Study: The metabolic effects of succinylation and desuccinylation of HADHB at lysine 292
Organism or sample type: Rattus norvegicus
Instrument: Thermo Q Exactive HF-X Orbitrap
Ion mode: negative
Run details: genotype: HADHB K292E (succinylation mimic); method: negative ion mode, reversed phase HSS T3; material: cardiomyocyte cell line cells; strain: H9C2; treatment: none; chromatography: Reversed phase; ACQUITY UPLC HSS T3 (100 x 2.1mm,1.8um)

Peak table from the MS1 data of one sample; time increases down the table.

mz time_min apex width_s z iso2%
173.0455 8.72 7.1e5 3 - -
557.4214 8.72 6.8e5 5 - -
283.2263 8.74 6.0e6 8 - -
367.3582 8.74 4.3e6 3 - -
287.9929 8.74 4.2e6 2 - -
745.5012 8.74 3.8e6 9 - -
819.5139 8.74 3.6e6 8 1 -
771.5150 8.74 3.4e6 10 - -
84.0081 8.74 3.3e6 9 - -
149.0087 8.74 2.9e6 3 - -
343.2847 8.74 2.8e6 8 - -
295.2633 8.74 2.7e6 4 - -
821.5327 8.74 2.3e6 8 1 -
299.0245 8.74 2.3e6 3 - -
795.5102 8.74 2.3e6 3 - -
418.2972 8.74 2.0e6 9 - -
797.5263 8.74 1.6e6 8 1 -
796.5234 8.74 1.3e6 7 - -
225.0244 8.74 1.1e6 3 - -
325.3100 8.74 9.1e5 3 - -
295.2280 8.74 6.3e5 10 - -
774.5453 8.75 4.9e6 7 1 -
772.5263 8.75 4.4e6 6 1 -
700.5314 8.75 2.4e6 7 - -
401.3267 8.75 2.0e6 4 - -
736.5273 8.75 1.8e6 6 - -
726.5432 8.75 1.4e6 7 1 -
698.5157 8.75 1.3e6 7 - -
171.0269 8.75 9.7e5 16 - -
182.0457 8.75 6.0e5 6 - -
83.1700 8.75 5.8e5 9 - -
885.5517 8.76 6.1e6 4 1 -
457.2262 8.76 5.9e6 3 - -
316.9777 8.76 5.9e6 3 - -
132.8666 8.76 4.3e6 8 - -
134.8641 8.76 4.0e6 9 - -
317.9764 8.76 3.1e6 2 - -
776.5558 8.76 3.0e6 8 1 46
318.9733 8.76 2.7e6 2 - -
716.5264 8.76 2.6e6 7 1 -
840.5781 8.76 2.0e6 4 - -
136.8619 8.76 1.8e6 8 - -
461.2235 8.76 1.8e6 4 - -
313.9821 8.76 1.6e6 3 - -
450.2989 8.76 1.3e6 4 - -
279.2317 8.76 1.2e6 9 - -
740.5227 8.76 1.2e6 6 - -
379.3137 8.76 1.1e6 12 - -
861.5498 8.76 1.0e6 4 - -
452.2761 8.76 9.9e5 5 - -
390.2675 8.76 9.6e5 5 - -
95.0240 8.76 9.4e5 11 - -
494.2522 8.76 9.3e5 6 - -
672.5004 8.76 7.2e5 8 - -
459.2271 8.77 5.9e6 3 - -
766.5340 8.77 5.3e6 10 1 -
410.9347 8.77 5.1e6 2 - -
582.3754 8.77 4.9e6 6 - -
408.9386 8.77 4.6e6 2 - -
269.2490 8.77 4.6e6 11 1 -
325.1836 8.77 4.2e6 4 1 -
230.9788 8.77 4.1e6 4 - -
742.5396 8.77 3.7e6 7 - -
339.1976 8.77 3.7e6 4 - -
249.9783 8.77 3.5e6 5 - -
764.5267 8.77 3.4e6 8 - -
776.5623 8.77 3.3e6 5 1 41
311.1674 8.77 3.0e6 4 - -
412.9310 8.77 2.9e6 2 - -
151.0249 8.77 2.0e6 12 - -
417.3219 8.77 1.9e6 13 - -
478.2943 8.77 1.8e6 6 - -
406.9369 8.77 1.8e6 2 - -
303.2319 8.77 1.4e6 10 - -
240.9692 8.77 1.4e6 8 - -
788.5355 8.77 1.2e6 7 - -
738.5041 8.77 1.2e6 5 - -
866.5945 8.77 1.0e6 5 - -
188.9843 8.77 1.0e6 3 - -
392.9632 8.77 9.3e5 3 - -
496.2682 8.77 8.8e5 8 - -
206.9344 8.77 8.2e5 10 - -
78.9580 8.79 5.4e6 4 - -
816.5757 8.79 5.4e6 5 1 -
792.5716 8.79 5.1e6 6 1 -
789.6089 8.79 2.9e6 6 - -
186.8821 8.79 2.8e6 28 - -
500.2755 8.79 2.7e6 7 1 -
868.6121 8.79 2.2e6 5 - -
804.5714 8.79 2.0e6 5 - -
243.0612 8.79 1.9e6 12 - -
212.9270 8.79 1.6e6 11 - -
765.5418 8.79 1.4e6 5 - -
188.8804 8.79 7.1e5 25 - -
218.1029 8.79 5.7e5 8 - -
184.8853 8.80 4.6e6 28 - -
183.0040 8.80 2.6e6 19 - -
842.5955 8.80 2.1e6 6 - -
687.5404 8.80 1.8e6 5 - -
832.6008 8.80 5.9e5 5 - -
271.2283 8.80 5.6e5 4 - -
242.1753 8.80 5.5e5 16 - -
253.0918 8.81 1.2e6 13 - -
129.0374 8.81 9.6e5 12 - -
242.9657 8.81 8.0e5 5 - -
218.9213 8.81 6.8e5 5 - -
259.0224 8.81 4.9e5 6 - -
737.5363 8.82 1.2e6 7 - -
194.8767 8.82 9.9e5 6 - -
196.8748 8.84 6.9e5 5 - -
230.2173 8.84 6.4e5 21 - -
799.5364 8.84 4.8e5 6 - -
94.9798 8.85 1.8e6 6 - -
192.9575 8.85 1.6e6 19 - -
346.0550 8.85 1.6e6 19 - -
323.0274 8.85 8.2e5 10 - -
244.9644 8.85 5.5e5 6 - -
314.9459 8.85 5.4e5 21 - -
113.0538 8.85 5.3e5 22 - -
164.8350 8.86 2.0e6 25 - -
168.8357 8.86 8.1e5 7 - -
192.8798 8.86 7.4e5 7 - -
137.9857 8.86 5.7e5 8 - -
267.9445 8.86 5.5e5 5 - -
160.8413 8.87 6.5e6 32 - -
162.8382 8.87 5.8e6 35 - -
164.0710 8.87 2.3e6 18 - -
172.8299 8.87 9.6e5 8 - -
392.1197 8.87 6.4e5 19 - -
119.0381 8.87 5.4e5 7 - -
170.8328 8.89 1.4e6 7 - -
257.8188 8.89 8.8e5 8 - -
294.4804 8.90 3.2e6 19 - -
119.9459 8.90 1.1e6 7 - -
255.8218 8.90 8.0e5 7 - -
177.9117 8.91 3.8e6 6 - -
197.8077 8.91 3.4e6 7 - -
195.8101 8.91 2.7e6 7 - -
199.8042 8.91 1.6e6 6 - -
179.9091 8.91 1.3e6 5 - -
153.8678 8.91 1.1e6 5 - -
219.8545 8.91 9.4e5 7 - -
179.8404 8.91 6.6e5 13 - -
115.9196 8.91 6.2e5 7 - -
141.9350 8.91 6.1e5 8 - -
155.8645 8.91 6.0e5 4 - -
99.9247 8.92 3.8e6 7 - -
134.8935 8.92 3.2e6 5 - -
216.8532 8.92 1.5e6 6 - -
202.9564 8.92 1.1e6 5 - -
143.9902 8.92 1.1e6 9 - -
159.9382 8.92 1.0e6 7 - -
156.9435 8.92 8.4e5 7 - -
199.9622 8.92 8.4e5 4 - -
221.8523 8.92 7.9e5 11 - -
198.9311 8.92 7.8e5 10 - -
236.8869 8.92 6.3e5 19 - -
181.9462 8.92 5.6e5 17 - -
146.9652 8.94 4.8e6 14 - -
136.8908 8.94 1.0e6 6 - -
312.4642 8.94 5.2e5 20 - -
196.8940 8.95 3.5e6 29 - -
273.4744 8.95 2.4e6 20 2 -
174.8862 8.95 8.8e5 8 - -
225.9329 8.95 8.5e5 26 - -
201.8884 8.95 7.5e5 26 - -
274.4725 8.95 7.4e5 10 - -
294.9804 8.95 7.0e5 20 - -
549.9529 8.95 7.0e5 16 - -
161.9125 8.95 6.1e5 8 - -
203.8853 8.95 6.1e5 22 - -
177.8440 8.95 4.9e5 19 - -
283.4688 8.96 5.1e5 23 - -
197.8944 8.96 4.9e5 22 - -
523.9429 8.99 1.1e6 26 - -
142.9893 8.99 5.3e5 17 - -
282.9658 9.00 3.8e6 16 - -
261.9613 9.00 2.5e6 25 - -
313.4571 9.00 1.2e6 25 - -
506.9174 9.00 7.7e5 18 - -
563.9490 9.00 7.3e5 23 - -
262.9590 9.00 7.3e5 16 - -
529.9471 9.01 1.4e6 24 - -
301.9433 9.01 1.1e6 22 - -
290.9330 9.01 7.2e5 28 - -
255.0286 9.01 7.1e5 29 - -
627.9200 9.01 6.9e5 22 - -
165.0182 9.01 6.5e5 16 - -
524.9288 9.02 2.6e6 28 1 -
156.9245 9.02 8.3e5 41 - -
408.9379 9.02 6.4e5 18 - -
268.8683 9.02 5.3e5 34 - -
216.8768 9.02 5.0e5 7 - -
140.9941 9.04 1.5e6 48 - -
181.0086 9.05 5.6e6 37 - -
211.9048 9.05 1.2e6 14 - -
292.9133 9.05 1.1e6 47 - -
422.9314 9.05 5.4e5 29 - -
187.8597 9.06 3.5e6 21 - -
235.9494 9.06 1.4e6 15 - -
